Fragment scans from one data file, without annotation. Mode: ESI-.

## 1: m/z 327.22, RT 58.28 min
171.05		19
201.07		36
211.13		5
221.14		4
229.18		10
239.12		12
251.27		10
269.23		7
273.23		4
291.21		45
309.23		100

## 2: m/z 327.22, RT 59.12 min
171.09		45
183.09		41
195.17		8
201.10		4
209.16		4
211.10		77
213.17		4
221.19		9
223.14		4
229.15		32
233.18		6
239.23		15
247.23		6
251.14		19
269.22		24
273.10		8
289.36		3
291.21		100
309.32		55

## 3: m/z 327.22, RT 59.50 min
183.08		50
195.04		10
211.12		87
213.11		5
247.26		4
251.26		15
269.19		27
273.18		5
291.22		100
307.24		4
309.30		58

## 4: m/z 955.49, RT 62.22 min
793.65		22
794.47		100
836.44		3

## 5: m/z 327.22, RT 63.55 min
201.13		3
209.18		18
233.21		4
251.19		25
269.18		3
291.30		10
309.24		100

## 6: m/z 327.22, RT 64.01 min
197.12		4
209.15		22
233.25		5
239.16		4
251.19		32
269.24		8
291.24		13
309.26		100

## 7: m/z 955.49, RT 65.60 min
337.20		10
355.14		10
421.17		3
423.31		5
451.22		7
513.14		100
617.41		21
775.49		5
893.54		4
911.63		3
937.36		29

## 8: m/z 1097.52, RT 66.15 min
337.11		7
355.05		10
423.09		4
451.17		8
495.15		3
513.17		100
759.40		33
917.32		8
963.33		6
997.41		20
1035.54		8
1053.49		7
1079.58		50

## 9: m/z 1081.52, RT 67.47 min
321.08		6
339.15		7
407.18		5
435.18		9
497.22		100
759.44		10
917.46		3
947.60		5
981.41		12
1019.51		6
1037.51		4
1063.38		27

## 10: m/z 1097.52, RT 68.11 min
337.17		10
355.16		9
451.18		6
513.22		100
759.47		25
917.50		8
997.49		10
1079.43		26

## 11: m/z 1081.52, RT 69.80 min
321.13		6
339.15		10
407.24		4
435.22		6
497.13		100
759.54		4
981.42		6
1019.36		4
1063.39		19

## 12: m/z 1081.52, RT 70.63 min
337.13		8
355.03		5
451.21		3
497.24		10
513.21		100
743.54		21
981.49		11
1019.37		6
1063.43		27

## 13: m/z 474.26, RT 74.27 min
277.22		100

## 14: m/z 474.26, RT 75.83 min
277.22		100

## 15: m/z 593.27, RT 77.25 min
223.04		26
241.05		56
259.09		3
277.33		31
315.17		100
333.14		11
413.18		4

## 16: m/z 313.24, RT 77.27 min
129.01		4
183.06		53
195.09		11
213.21		4
277.23		15
295.23		100

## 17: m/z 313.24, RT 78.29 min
165.13		4
171.09		29
199.20		3
201.08		100
277.21		36
295.23		53

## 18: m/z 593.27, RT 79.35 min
222.91		6
241.02		36
277.23		100
315.09		44
413.21		39

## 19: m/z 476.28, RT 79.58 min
279.22		100

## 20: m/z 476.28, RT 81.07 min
279.26		100

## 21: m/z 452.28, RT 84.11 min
255.28		100

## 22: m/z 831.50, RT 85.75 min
241.01		24
253.32		12
255.26		53
277.28		21
279.25		8
297.11		21
315.21		4
389.22		11
391.25		45
413.32		9
551.30		29
553.40		100
569.34		7
571.38		19
575.35		18
577.38		5
813.34		6

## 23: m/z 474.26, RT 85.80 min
152.96		81
170.99		25
213.94		3
382.22		5
400.26		100
401.39		3

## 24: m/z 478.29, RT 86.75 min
281.29		100

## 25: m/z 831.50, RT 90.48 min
241.11		19
253.29		11
255.27		44
277.26		24
279.42		11
297.09		15
389.27		7
391.32		41
413.26		5
551.31		29
553.39		100
569.30		8
571.46		14
575.29		17
577.30		7

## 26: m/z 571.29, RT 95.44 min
223.02		20
241.03		49
255.28		26
315.10		100
333.16		11

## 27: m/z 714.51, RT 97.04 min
255.29		40
279.24		100
452.36		17

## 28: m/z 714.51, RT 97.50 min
255.28		38
279.23		100
452.26		16

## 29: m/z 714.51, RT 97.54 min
255.25		39
279.23		100
452.29		19

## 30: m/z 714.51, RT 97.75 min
255.19		36
256.26		11
279.23		100
280.19		42
452.34		11
453.46		9

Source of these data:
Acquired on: LTQ-FT
